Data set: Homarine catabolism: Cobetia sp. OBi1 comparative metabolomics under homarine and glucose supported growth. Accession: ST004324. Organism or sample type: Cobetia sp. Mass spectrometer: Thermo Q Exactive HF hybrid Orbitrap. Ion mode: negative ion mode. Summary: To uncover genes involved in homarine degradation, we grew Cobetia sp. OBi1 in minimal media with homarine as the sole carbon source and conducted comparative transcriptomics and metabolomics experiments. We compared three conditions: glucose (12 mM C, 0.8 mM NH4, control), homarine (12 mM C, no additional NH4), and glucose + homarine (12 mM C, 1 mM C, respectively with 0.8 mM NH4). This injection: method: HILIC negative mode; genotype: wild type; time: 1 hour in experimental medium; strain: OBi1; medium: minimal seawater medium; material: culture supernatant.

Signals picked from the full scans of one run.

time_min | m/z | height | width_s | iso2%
13.35 | 155.988 | 1.6e6 | 11 | 6
13.36 | 424.963 | 7.6e5 | 10 | -
13.36 | 222.968 | 4.7e5 | 14 | -
13.41 | 80.964 | 8.6e5 | 44 | -
13.42 | 204.497 | 6.7e5 | 15 | -
13.46 | 94.992 | 8.3e5 | 14 | -
13.46 | 92.024 | 6.0e5 | 16 | -
13.47 | 107.035 | 1.6e6 | 7 | -
13.47 | 91.029 | 8.5e5 | 24 | -
13.47 | 68.013 | 5.8e5 | 16 | -
13.47 | 136.051 | 4.7e5 | 16 | -
13.50 | 61.987 | 2.9e6 | 18 | -
13.52 | 76.969 | 8.4e5 | 13 | -
13.52 | 90.970 | 5.9e5 | 75 | -
13.52 | 148.051 | 4.7e5 | 20 | -
13.57 | 83.024 | 1.6e6 | 16 | -
13.57 | 109.040 | 1.5e6 | 27 | -
13.58 | 107.035 | 1.7e6 | 9 | -
13.58 | 132.056 | 9.5e5 | 22 | -
13.58 | 145.051 | 8.4e5 | 20 | -
13.69 | 76.969 | 7.4e5 | 119 | -
13.77 | 216.981 | 7.1e5 | 13 | -
13.85 | 88.987 | 4.5e6 | 12 | 1
13.85 | 210.972 | 5.8e5 | 11 | -
13.91 | 94.992 | 1.0e6 | 37 | -
13.91 | 230.997 | 4.7e5 | 12 | -
13.93 | 138.970 | 5.2e6 | 10 | 5
14.06 | 118.941 | 7.4e5 | 29 | -
14.07 | 96.959 | 1.1e8 | 12 | 4
14.07 | 194.927 | 2.4e7 | 12 | 8
14.07 | 61.996 | 8.7e5 | 38 | -
14.07 | 97.958 | 8.4e5 | 12 | -
14.09 | 61.987 | 2.4e6 | 13 | -
14.12 | 174.937 | 5.6e5 | 15 | -
14.14 | 145.051 | 7.5e5 | 5 | -
14.17 | 216.910 | 9.6e5 | 22 | -
14.17 | 118.941 | 5.8e5 | 10 | -
14.18 | 116.928 | 6.2e5 | 90 | -
14.23 | 194.906 | 4.8e5 | 14 | -
14.31 | 107.036 | 8.1e5 | 5 | -
14.36 | 137.940 | 5.4e5 | 53 | -
14.41 | 61.996 | 5.5e5 | 6 | -
14.49 | 61.987 | 1.0e7 | 4 | -
14.58 | 90.970 | 5.9e5 | 21 | -
14.60 | 61.987 | 2.5e6 | 8 | -
14.60 | 80.964 | 8.1e5 | 78 | -
14.69 | 61.987 | 2.5e6 | 5 | -
14.69 | 137.940 | 6.1e5 | 29 | -
14.77 | 109.040 | 1.1e6 | 14 | -
14.82 | 61.987 | 2.4e6 | 8 | -
14.85 | 96.959 | 8.2e5 | 11 | -
14.94 | 61.996 | 5.9e5 | 7 | -
14.99 | 107.035 | 1.5e6 | 11 | -
15.01 | 61.987 | 2.4e6 | 15 | -
15.13 | 90.970 | 5.8e5 | 41 | -
15.24 | 83.024 | 1.2e6 | 9 | -
15.29 | 109.040 | 1.2e6 | 7 | -
15.29 | 132.056 | 9.5e5 | 10 | -
15.35 | 83.024 | 8.7e5 | 9 | -
15.45 | 61.987 | 1.2e7 | 4 | -
15.45 | 96.959 | 1.4e6 | 5 | -
15.46 | 90.970 | 6.2e5 | 11 | -
15.48 | 116.928 | 5.7e5 | 9 | -
15.49 | 61.996 | 5.8e5 | 8 | -
15.53 | 92.024 | 4.8e5 | 16 | -
15.54 | 83.024 | 1.3e6 | 9 | -
15.54 | 131.036 | 5.7e5 | 8 | -
15.54 | 116.928 | 5.4e5 | 5 | -
15.54 | 136.051 | 5.1e5 | 8 | -
15.59 | 137.940 | 7.3e5 | 74 | -
15.62 | 80.964 | 9.5e5 | 25 | -
15.72 | 83.024 | 1.8e6 | 15 | -
15.72 | 91.029 | 1.0e6 | 16 | -
15.72 | 145.051 | 9.0e5 | 20 | -
15.72 | 131.036 | 5.5e5 | 20 | -
15.72 | 122.035 | 4.8e5 | 18 | -
15.73 | 132.056 | 1.3e6 | 22 | -
15.73 | 121.051 | 5.2e5 | 21 | -
15.73 | 130.040 | 4.8e5 | 20 | -
15.75 | 90.970 | 7.1e5 | 17 | -
15.89 | 83.024 | 1.7e6 | 5 | -
15.89 | 91.029 | 8.7e5 | 32 | -
15.89 | 116.928 | 6.2e5 | 30 | -
15.97 | 131.036 | 7.1e5 | 15 | -
16.11 | 209.009 | 5.4e5 | 11 | -
16.16 | 90.970 | 7.2e5 | 23 | -
16.18 | 116.928 | 5.8e5 | 104 | -
16.22 | 90.970 | 7.1e5 | 4 | -
16.37 | 61.996 | 7.1e5 | 9 | -
16.48 | 80.964 | 1.3e6 | 98 | -
16.52 | 83.024 | 2.1e6 | 20 | -
16.52 | 66.009 | 4.8e5 | 9 | -
16.54 | 61.987 | 2.3e6 | 4 | -
16.56 | 61.997 | 6.5e5 | 7 | -
16.60 | 61.987 | 2.6e6 | 10 | -
16.60 | 90.970 | 7.6e5 | 33 | -
16.62 | 105.045 | 4.8e5 | 25 | -
16.78 | 83.024 | 1.7e6 | 16 | -
16.78 | 91.029 | 1.1e6 | 25 | -
16.78 | 118.040 | 5.5e5 | 9 | -
